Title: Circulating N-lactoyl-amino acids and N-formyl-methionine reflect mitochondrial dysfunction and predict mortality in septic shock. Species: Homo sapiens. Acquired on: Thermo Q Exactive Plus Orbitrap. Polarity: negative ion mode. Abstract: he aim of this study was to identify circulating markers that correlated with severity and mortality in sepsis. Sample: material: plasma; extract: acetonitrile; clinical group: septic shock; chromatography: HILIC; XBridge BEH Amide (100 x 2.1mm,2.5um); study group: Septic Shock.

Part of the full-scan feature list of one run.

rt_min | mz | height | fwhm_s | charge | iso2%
4.62 | 169.012 | 6.8e4 | 5 | - | -
4.62 | 248.058 | 6.7e4 | 5 | - | -
4.62 | 127.051 | 5.9e4 | 9 | - | -
4.64 | 151.007 | 5.8e5 | 9 | - | -
4.64 | 305.069 | 3.1e5 | 6 | - | -
4.64 | 171.030 | 1.7e5 | 5 | - | -
4.64 | 332.145 | 1.3e5 | 8 | - | -
4.64 | 113.036 | 8.3e4 | 34 | - | -
4.64 | 157.025 | 8.2e4 | 6 | - | -
4.64 | 304.072 | 6.3e4 | 5 | - | -
4.66 | 163.061 | 6.1e5 | 12 | - | -
4.66 | 334.083 | 4.5e5 | 7 | - | -
4.66 | 99.007 | 3.1e5 | 11 | - | -
4.66 | 326.125 | 2.5e5 | 8 | 1 | -
4.66 | 197.082 | 2.0e5 | 8 | - | -
4.66 | 202.109 | 1.8e5 | 6 | - | -
4.66 | 152.048 | 1.6e5 | 5 | - | -
4.66 | 293.051 | 1.4e5 | 9 | - | -
4.66 | 283.030 | 1.4e5 | 8 | - | -
4.66 | 173.082 | 1.1e5 | 13 | - | -
4.66 | 94.981 | 9.8e4 | 44 | - | -
4.66 | 178.072 | 8.1e4 | 5 | - | -
4.66 | 74.962 | 7.5e4 | 8 | - | -
4.66 | 100.986 | 7.3e4 | 8 | - | -
4.66 | 337.095 | 7.2e4 | 17 | - | -
4.66 | 210.077 | 5.8e4 | 5 | - | -
4.68 | 213.113 | 8.4e5 | 6 | 1 | -
4.68 | 222.135 | 2.2e5 | 15 | - | -
4.68 | 179.038 | 2.1e5 | 11 | - | -
4.68 | 324.094 | 1.9e5 | 11 | - | -
4.68 | 165.023 | 1.6e5 | 15 | - | -
4.68 | 181.010 | 1.2e5 | 12 | - | -
4.68 | 250.007 | 1.1e5 | 12 | - | -
4.68 | 336.657 | 8.3e4 | 7 | - | -
4.68 | 225.088 | 6.4e4 | 7 | - | -
4.70 | 209.057 | 8.3e5 | 7 | 1 | -
4.70 | 367.105 | 4.1e5 | 11 | - | -
4.70 | 473.178 | 2.9e5 | 8 | 1 | -
4.70 | 378.081 | 1.8e5 | 8 | - | -
4.70 | 88.997 | 1.8e5 | 6 | - | -
4.70 | 332.079 | 1.5e5 | 13 | - | -
4.70 | 475.136 | 1.1e5 | 7 | - | -
4.70 | 366.109 | 1.1e5 | 9 | - | -
4.70 | 245.034 | 9.9e4 | 5 | - | -
4.72 | 134.895 | 7.4e5 | 9 | - | -
4.72 | 245.140 | 5.2e5 | 5 | - | -
4.72 | 258.056 | 4.0e5 | 8 | - | -
4.72 | 204.014 | 2.7e5 | 6 | - | -
4.72 | 397.116 | 2.6e5 | 7 | - | -
4.72 | 365.089 | 2.5e5 | 6 | - | -
4.72 | 354.104 | 1.4e5 | 6 | - | -
4.72 | 331.081 | 1.3e5 | 8 | - | -
4.72 | 264.035 | 1.2e5 | 7 | - | -
4.72 | 155.108 | 6.9e4 | 6 | - | -
4.72 | 396.119 | 6.0e4 | 6 | - | -
4.72 | 211.072 | 5.9e4 | 9 | - | -
4.72 | 330.040 | 5.6e4 | 14 | - | -
4.74 | 256.060 | 1.2e6 | 7 | - | -
4.74 | 226.058 | 8.4e5 | 8 | 1 | -
4.74 | 245.043 | 5.7e5 | 8 | - | -
4.74 | 387.053 | 5.4e5 | 6 | - | -
4.74 | 561.120 | 4.2e5 | 6 | - | -
4.74 | 251.004 | 3.9e5 | 13 | - | -
4.74 | 390.062 | 3.2e5 | 5 | - | -
4.74 | 283.078 | 2.8e5 | 5 | - | -
4.74 | 214.102 | 2.8e5 | 7 | - | -
4.74 | 269.060 | 2.6e5 | 8 | - | -
4.74 | 363.043 | 2.4e5 | 6 | - | -
4.74 | 239.991 | 2.3e5 | 7 | - | -
4.74 | 472.103 | 2.2e5 | 6 | - | -
4.74 | 189.077 | 1.8e5 | 6 | - | -
4.74 | 403.122 | 1.7e5 | 6 | - | -
4.74 | 297.146 | 1.5e5 | 5 | - | -
4.74 | 287.041 | 1.4e5 | 7 | - | -
4.74 | 142.087 | 1.2e5 | 6 | - | -
4.74 | 414.057 | 1.2e5 | 7 | - | -
4.74 | 365.039 | 9.0e4 | 6 | - | -
4.74 | 106.044 | 8.2e4 | 6 | - | -
4.74 | 241.988 | 7.4e4 | 7 | - | -
4.74 | 272.063 | 7.3e4 | 5 | - | -
4.74 | 530.179 | 6.4e4 | 5 | - | -
4.74 | 240.023 | 6.3e4 | 5 | - | -
4.74 | 205.044 | 5.9e4 | 6 | - | -
4.76 | 183.029 | 9.7e5 | 7 | - | -
4.76 | 510.105 | 7.1e5 | 5 | 1 | -
4.76 | 243.124 | 6.6e5 | 6 | 1 | -
4.76 | 201.113 | 6.3e5 | 6 | 1 | -
4.76 | 262.070 | 5.3e5 | 7 | 1 | -
4.76 | 385.088 | 3.6e5 | 5 | - | -
4.76 | 539.138 | 3.6e5 | 5 | - | -
4.76 | 655.139 | 2.5e5 | 5 | - | -
4.76 | 111.031 | 2.0e5 | 7 | - | -
4.76 | 238.025 | 1.9e5 | 7 | - | -
4.76 | 247.040 | 1.9e5 | 8 | - | -
4.76 | 713.205 | 1.8e5 | 5 | - | -
4.76 | 365.071 | 1.7e5 | 5 | - | -
4.76 | 411.027 | 1.7e5 | 7 | - | -
4.76 | 426.991 | 1.6e5 | 5 | - | -
4.76 | 271.033 | 1.3e5 | 6 | - | -
4.76 | 181.020 | 1.1e5 | 7 | - | -
4.76 | 122.025 | 1.1e5 | 19 | - | -
4.76 | 287.150 | 1.1e5 | 7 | - | -
4.76 | 202.049 | 9.6e4 | 6 | - | -
4.76 | 209.067 | 9.5e4 | 8 | - | -
4.76 | 107.050 | 7.6e4 | 7 | - | -
4.78 | 215.033 | 1.2e6 | 26 | - | -
4.78 | 531.109 | 5.2e5 | 6 | - | -
4.78 | 684.171 | 4.2e5 | 6 | - | -
4.78 | 705.176 | 3.8e5 | 5 | - | -
4.78 | 383.123 | 3.1e5 | 6 | - | -
4.78 | 163.040 | 2.9e5 | 7 | - | -
4.78 | 259.059 | 2.7e5 | 8 | - | -
4.78 | 544.148 | 2.4e5 | 6 | 1 | -
4.78 | 112.015 | 2.3e5 | 7 | - | -
4.78 | 258.075 | 2.3e5 | 6 | - | -
4.78 | 360.130 | 2.2e5 | 4 | - | -
4.78 | 286.039 | 2.2e5 | 8 | - | -
4.78 | 256.119 | 2.0e5 | 6 | - | -
4.78 | 543.073 | 2.0e5 | 6 | - | -
4.78 | 122.000 | 2.0e5 | 7 | - | -
4.78 | 181.064 | 1.7e5 | 6 | - | -
4.78 | 454.116 | 1.7e5 | 5 | - | -
4.78 | 208.062 | 1.5e5 | 6 | - | -
4.78 | 361.093 | 1.5e5 | 8 | - | -
4.78 | 119.050 | 1.3e5 | 7 | - | -
4.78 | 294.102 | 1.2e5 | 9 | - | -
4.78 | 166.003 | 1.1e5 | 7 | - | -
4.78 | 140.023 | 1.1e5 | 5 | - | -
4.78 | 287.077 | 9.6e4 | 5 | - | -
4.78 | 93.035 | 9.5e4 | 8 | - | -
4.78 | 156.013 | 9.2e4 | 47 | - | -
4.78 | 545.070 | 8.6e4 | 6 | - | -
4.78 | 362.120 | 7.4e4 | 6 | - | -
4.78 | 357.083 | 6.5e4 | 12 | - | -
4.80 | 544.178 | 1.2e6 | 5 | 1 | -
4.80 | 471.126 | 7.2e5 | 6 | 1 | -
4.80 | 362.065 | 5.4e5 | 8 | - | -
4.80 | 514.137 | 5.3e5 | 5 | 1 | -
4.80 | 395.055 | 4.5e5 | 7 | 1 | -
4.80 | 277.074 | 4.2e5 | 9 | - | -
4.80 | 384.047 | 3.5e5 | 5 | - | -
4.80 | 136.892 | 2.4e5 | 9 | - | -
4.80 | 443.167 | 2.4e5 | 6 | - | -
4.80 | 329.087 | 2.4e5 | 7 | - | -
4.80 | 389.084 | 2.3e5 | 12 | - | -
4.80 | 364.062 | 2.2e5 | 5 | - | -
4.80 | 482.111 | 2.0e5 | 7 | - | -
4.80 | 547.178 | 1.9e5 | 5 | - | -
4.80 | 756.283 | 1.9e5 | 4 | - | -
4.80 | 529.144 | 1.8e5 | 5 | - | -
4.80 | 513.141 | 1.8e5 | 4 | - | -
4.80 | 536.162 | 1.7e5 | 5 | - | -
4.80 | 189.088 | 1.5e5 | 8 | - | -
4.80 | 474.125 | 1.2e5 | 5 | - | -
4.80 | 513.063 | 1.1e5 | 6 | - | -
4.80 | 342.083 | 9.7e4 | 8 | - | -
4.80 | 306.102 | 9.3e4 | 8 | - | -
4.80 | 770.262 | 9.1e4 | 7 | - | -
4.80 | 377.146 | 7.3e4 | 8 | - | -
4.80 | 236.060 | 7.1e4 | 6 | - | -
4.80 | 343.995 | 6.9e4 | 13 | - | -
4.80 | 415.197 | 6.7e4 | 7 | - | -
4.80 | 237.044 | 6.6e4 | 7 | - | -
4.80 | 164.035 | 6.5e4 | 19 | - | -
4.80 | 100.946 | 6.1e4 | 16 | - | -
4.80 | 199.007 | 5.9e4 | 9 | - | -
4.80 | 341.045 | 5.5e4 | 12 | - | -
4.82 | 424.106 | 5.7e5 | 11 | 1 | -
4.82 | 230.013 | 3.6e5 | 12 | - | -
4.82 | 463.136 | 1.4e5 | 5 | - | -
4.82 | 423.109 | 1.4e5 | 9 | - | -
4.82 | 98.949 | 1.4e5 | 26 | - | -
4.82 | 502.120 | 1.3e5 | 9 | - | -
4.82 | 244.094 | 5.7e4 | 5 | - | -
4.84 | 410.050 | 2.4e5 | 8 | 1 | 45
4.84 | 691.139 | 2.1e5 | 9 | 1 | -
4.84 | 480.092 | 1.5e5 | 5 | - | -
4.84 | 200.986 | 1.4e5 | 11 | - | -
4.84 | 200.969 | 1.4e5 | 7 | - | -
4.84 | 136.007 | 1.1e5 | 6 | - | -
4.84 | 152.996 | 9.7e4 | 13 | - | -
4.84 | 75.021 | 9.0e4 | 6 | - | -
4.84 | 408.091 | 8.3e4 | 7 | - | -
4.84 | 112.937 | 7.7e4 | 7 | - | -
4.84 | 145.062 | 7.3e4 | 12 | - | -
4.84 | 80.965 | 7.2e4 | 5 | - | -
4.84 | 661.170 | 7.0e4 | 6 | - | -
4.84 | 158.939 | 5.4e4 | 13 | - | -
4.86 | 72.579 | 1.2e6 | 5 | - | -
4.86 | 348.070 | 7.3e5 | 12 | 1 | -
4.86 | 426.014 | 6.5e5 | 9 | 1 | -
4.86 | 489.097 | 5.4e5 | 6 | 1 | -
4.86 | 107.038 | 3.3e5 | 8 | - | -
4.86 | 72.690 | 3.3e5 | 5 | - | -
4.86 | 128.030 | 2.6e5 | 7 | - | -
4.86 | 504.136 | 2.3e5 | 9 | - | -
4.86 | 81.524 | 1.9e5 | 7 | - | -
4.86 | 350.109 | 1.7e5 | 6 | - | -
4.86 | 248.973 | 1.3e5 | 47 | - | -
4.86 | 134.028 | 1.2e5 | 7 | - | -
4.86 | 518.115 | 1.0e5 | 7 | - | -
4.86 | 512.121 | 9.6e4 | 5 | - | -
4.86 | 115.004 | 9.4e4 | 8 | - | -
4.86 | 427.115 | 7.8e4 | 7 | - | -
4.86 | 87.020 | 6.5e4 | 42 | - | -
4.88 | 473.141 | 3.2e5 | 6 | 1 | -
4.88 | 72.577 | 1.8e5 | 5 | - | -
4.88 | 520.113 | 1.6e5 | 5 | - | -
4.88 | 364.044 | 1.3e5 | 8 | - | -
4.88 | 198.075 | 1.0e5 | 6 | - | -
4.88 | 194.906 | 9.8e4 | 13 | - | -
4.88 | 187.098 | 9.7e4 | 7 | - | -
4.88 | 117.069 | 9.3e4 | 5 | - | -
4.88 | 118.918 | 8.8e4 | 8 | - | -
4.88 | 195.087 | 7.4e4 | 9 | - | -
4.88 | 485.178 | 6.0e4 | 5 | - | -
4.90 | 473.085 | 1.0e6 | 6 | 1 | -
4.90 | 227.961 | 6.1e5 | 6 | - | -
4.90 | 521.152 | 5.9e5 | 5 | - | -
4.90 | 455.131 | 5.7e5 | 6 | 1 | -
4.90 | 191.020 | 3.8e5 | 14 | - | -
4.90 | 79.957 | 2.8e5 | 7 | - | -
4.90 | 508.167 | 2.7e5 | 6 | - | -
4.90 | 129.032 | 2.4e5 | 7 | - | -
4.90 | 84.951 | 2.4e5 | 25 | - | -
4.90 | 91.030 | 2.0e5 | 41 | - | -
4.90 | 291.109 | 1.8e5 | 6 | - | -
4.90 | 110.061 | 1.5e5 | 7 | - | -
4.90 | 197.013 | 1.4e5 | 5 | - | -
4.90 | 218.103 | 1.3e5 | 8 | - | -
4.90 | 822.162 | 1.1e5 | 5 | - | -
4.90 | 198.992 | 1.0e5 | 11 | - | -
4.90 | 672.307 | 1.0e5 | 7 | - | -
4.90 | 84.046 | 9.8e4 | 9 | - | -
4.90 | 244.063 | 8.1e4 | 5 | - | -
4.90 | 96.960 | 6.4e4 | 11 | - | -
4.92 | 271.004 | 8.2e5 | 6 | - | -
4.92 | 194.057 | 5.5e5 | 6 | - | -
4.92 | 249.022 | 3.4e5 | 5 | - | -
4.92 | 174.077 | 3.1e5 | 7 | - | -
4.92 | 477.113 | 2.7e5 | 6 | - | -
4.92 | 289.057 | 2.5e5 | 6 | - | -
4.92 | 257.078 | 2.1e5 | 5 | - | -
4.92 | 516.153 | 1.3e5 | 5 | - | -
4.92 | 335.650 | 1.3e5 | 13 | - | -
4.92 | 279.090 | 1.3e5 | 7 | - | -
4.92 | 397.072 | 1.2e5 | 12 | - | -
4.92 | 440.100 | 1.1e5 | 5 | - | -
4.92 | 226.084 | 1.1e5 | 7 | - | -
4.92 | 433.208 | 1.1e5 | 8 | - | -
4.92 | 452.081 | 8.3e4 | 5 | - | -
4.92 | 156.053 | 8.2e4 | 14 | - | -
4.92 | 489.059 | 7.4e4 | 5 | - | -
4.92 | 176.002 | 6.7e4 | 5 | - | -
4.94 | 377.097 | 6.0e5 | 6 | - | -
4.94 | 241.980 | 5.5e5 | 6 | - | -
4.94 | 319.072 | 3.0e5 | 5 | - | -
4.94 | 150.017 | 2.5e5 | 6 | - | -
4.94 | 210.038 | 2.0e5 | 9 | - | -
4.94 | 275.032 | 1.8e5 | 5 | - | -
4.94 | 229.083 | 1.5e5 | 5 | - | -
4.94 | 279.060 | 1.3e5 | 5 | - | -
4.94 | 185.994 | 9.8e4 | 7 | - | -
4.94 | 328.125 | 8.1e4 | 5 | - | -
4.94 | 223.098 | 7.2e4 | 8 | - | -
4.94 | 230.067 | 6.7e4 | 5 | - | -
4.94 | 206.049 | 5.5e4 | 6 | - | -
4.96 | 101.061 | 8.8e5 | 16 | - | -
4.96 | 310.115 | 6.5e5 | 12 | 1 | -
4.96 | 134.895 | 4.4e5 | 8 | - | -
4.96 | 242.104 | 2.0e5 | 5 | - | -
4.96 | 192.034 | 2.0e5 | 7 | - | -
4.96 | 267.124 | 1.9e5 | 8 | - | -
4.96 | 109.041 | 1.7e5 | 9 | - | -
4.96 | 399.131 | 1.2e5 | 6 | - | -
4.96 | 206.010 | 8.9e4 | 8 | - | -
4.96 | 365.090 | 7.7e4 | 6 | - | -
4.96 | 181.966 | 6.6e4 | 5 | - | -
4.98 | 102.056 | 7.0e5 | 6 | - | -
4.98 | 247.094 | 6.4e5 | 7 | - | -
4.98 | 338.109 | 4.8e5 | 7 | - | -
4.98 | 301.057 | 4.0e5 | 9 | - | -
4.98 | 295.084 | 2.1e5 | 5 | - | -
4.98 | 529.204 | 1.9e5 | 5 | - | -
4.98 | 337.095 | 1.2e5 | 5 | - | -
4.98 | 334.082 | 1.2e5 | 6 | - | -
4.98 | 256.059 | 1.2e5 | 7 | - | -
4.98 | 158.119 | 9.6e4 | 5 | - | -
4.98 | 354.104 | 6.1e4 | 5 | - | -
4.98 | 135.895 | 5.5e4 | 6 | - | -
5.00 | 293.069 | 7.0e5 | 6 | - | -
5.00 | 213.113 | 5.0e5 | 8 | - | -
5.00 | 397.116 | 3.6e5 | 5 | - | -
5.00 | 299.089 | 3.5e5 | 6 | - | -
5.00 | 165.019 | 2.8e5 | 8 | - | -
5.00 | 292.072 | 1.9e5 | 4 | - | -
5.00 | 272.063 | 1.3e5 | 6 | - | -
5.00 | 212.056 | 1.3e5 | 6 | - | -
5.00 | 335.079 | 7.9e4 | 6 | - | -
5.00 | 145.014 | 6.5e4 | 21 | - | -
5.01 | 129.019 | 1.3e6 | 20 | - | -
5.01 | 193.018 | 1.1e6 | 13 | - | -
5.01 | 82.954 | 6.2e5 | 27 | - | -
5.01 | 142.051 | 5.0e5 | 8 | - | -
5.01 | 349.125 | 2.8e5 | 8 | - | -
5.01 | 237.062 | 2.6e5 | 16 | - | -
5.01 | 116.973 | 2.3e5 | 19 | - | -
5.01 | 366.081 | 2.3e5 | 5 | - | -
5.01 | 375.070 | 2.0e5 | 5 | - | -
5.01 | 289.070 | 1.3e5 | 9 | - | -
5.03 | 231.099 | 1.2e6 | 6 | - | -
5.03 | 369.121 | 1.2e6 | 10 | 1 | 18
5.03 | 343.067 | 1.0e6 | 7 | 1 | -
5.03 | 103.004 | 9.0e5 | 16 | - | -
5.03 | 464.141 | 8.1e5 | 6 | - | -
5.03 | 160.062 | 6.2e5 | 7 | - | -
5.03 | 180.034 | 5.5e5 | 7 | - | -
5.03 | 470.161 | 4.8e5 | 6 | - | -
5.03 | 130.051 | 3.8e5 | 17 | - | -
5.03 | 115.053 | 2.4e5 | 5 | - | -
5.03 | 202.072 | 2.2e5 | 5 | - | -
5.03 | 210.075 | 2.1e5 | 5 | - | -
5.03 | 195.066 | 1.9e5 | 5 | - | -
5.03 | 324.094 | 1.9e5 | 15 | - | -
5.03 | 151.076 | 1.9e5 | 5 | - | -
5.03 | 195.033 | 1.7e5 | 7 | - | -
5.03 | 310.091 | 1.5e5 | 5 | - | -
5.05 | 242.052 | 1.1e6 | 10 | - | -
5.05 | 308.135 | 1.1e6 | 5 | - | -
5.05 | 506.151 | 8.3e5 | 8 | 1 | -
5.05 | 248.072 | 7.1e5 | 15 | - | -
5.05 | 375.141 | 7.0e5 | 9 | - | -
5.05 | 189.040 | 6.7e5 | 7 | - | -
5.05 | 160.025 | 6.6e5 | 16 | - | -
5.05 | 314.155 | 6.5e5 | 5 | - | -
5.05 | 230.013 | 6.1e5 | 19 | - | -
5.05 | 163.025 | 5.8e5 | 16 | - | -
5.05 | 299.136 | 5.6e5 | 6 | - | -
5.05 | 512.172 | 5.6e5 | 7 | - | -
5.05 | 336.073 | 5.2e5 | 6 | - | -
5.05 | 176.039 | 5.1e5 | 5 | - | -
5.05 | 342.083 | 4.8e5 | 6 | - | -
5.05 | 210.089 | 4.8e5 | 8 | - | -
5.05 | 265.106 | 4.5e5 | 5 | - | -
5.05 | 305.161 | 4.4e5 | 10 | - | -
5.05 | 126.003 | 4.3e5 | 8 | - | -
5.05 | 359.099 | 4.3e5 | 5 | - | -
5.05 | 368.125 | 4.1e5 | 9 | - | -
5.05 | 236.060 | 4.0e5 | 8 | - | -
5.05 | 147.066 | 3.8e5 | 5 | - | -
5.05 | 567.317 | 3.5e5 | 12 | - | -
5.05 | 365.121 | 3.0e5 | 6 | - | -
5.05 | 304.071 | 2.9e5 | 6 | - | -
5.05 | 291.103 | 2.8e5 | 7 | - | -
5.05 | 278.062 | 2.8e5 | 5 | - | -
5.05 | 125.011 | 2.6e5 | 6 | - | -
5.05 | 178.054 | 2.5e5 | 5 | - | -
5.05 | 151.043 | 2.4e5 | 5 | - | -
5.05 | 367.135 | 2.2e5 | 7 | - | -
5.05 | 559.209 | 2.2e5 | 14 | - | -
5.05 | 263.090 | 2.1e5 | 6 | - | -
5.05 | 271.155 | 2.0e5 | 6 | - | -
5.05 | 374.145 | 1.5e5 | 8 | - | -
5.05 | 403.161 | 1.4e5 | 6 | - | -
5.05 | 306.087 | 1.2e5 | 5 | - | -
5.07 | 287.150 | 1.0e6 | 7 | 1 | -
5.07 | 201.113 | 9.3e5 | 6 | - | -
5.07 | 241.093 | 9.0e5 | 6 | - | -
5.07 | 341.079 | 7.8e5 | 6 | - | -
5.07 | 404.708 | 6.5e5 | 5 | - | -
5.07 | 253.057 | 5.7e5 | 14 | - | -
5.07 | 171.030 | 5.0e5 | 6 | - | -
5.07 | 225.055 | 4.5e5 | 8 | - | -
5.07 | 356.101 | 4.2e5 | 7 | - | -
5.07 | 292.086 | 4.0e5 | 6 | - | -
5.07 | 259.077 | 3.8e5 | 10 | - | -
5.07 | 184.098 | 3.6e5 | 7 | - | -
5.07 | 185.067 | 3.2e5 | 6 | - | -
5.07 | 317.064 | 3.2e5 | 8 | - | -
5.07 | 272.098 | 3.1e5 | 13 | - | -
5.07 | 431.192 | 2.8e5 | 9 | - | -
5.07 | 362.146 | 2.8e5 | 6 | - | -
5.07 | 193.035 | 2.6e5 | 23 | - | -
5.07 | 323.098 | 2.4e5 | 12 | - | -
5.07 | 243.135 | 2.1e5 | 10 | - | -
5.07 | 341.109 | 2.0e5 | 10 | - | -
5.07 | 225.088 | 1.6e5 | 8 | - | -
5.09 | 297.053 | 1.1e6 | 5 | - | -
5.09 | 269.078 | 1.1e6 | 6 | - | -
5.09 | 275.108 | 1.1e6 | 13 | - | -
5.09 | 191.056 | 9.8e5 | 6 | - | -
5.09 | 401.698 | 9.5e5 | 6 | - | -
5.09 | 394.136 | 9.1e5 | 9 | 1 | -
5.09 | 304.115 | 8.8e5 | 5 | - | -
5.09 | 311.666 | 7.0e5 | 6 | - | -
5.09 | 313.114 | 6.2e5 | 6 | - | -
5.09 | 378.151 | 6.0e5 | 15 | - | -
5.09 | 145.062 | 5.9e5 | 7 | - | -
5.09 | 548.169 | 4.8e5 | 8 | - | -
5.09 | 88.997 | 4.6e5 | 14 | - | -
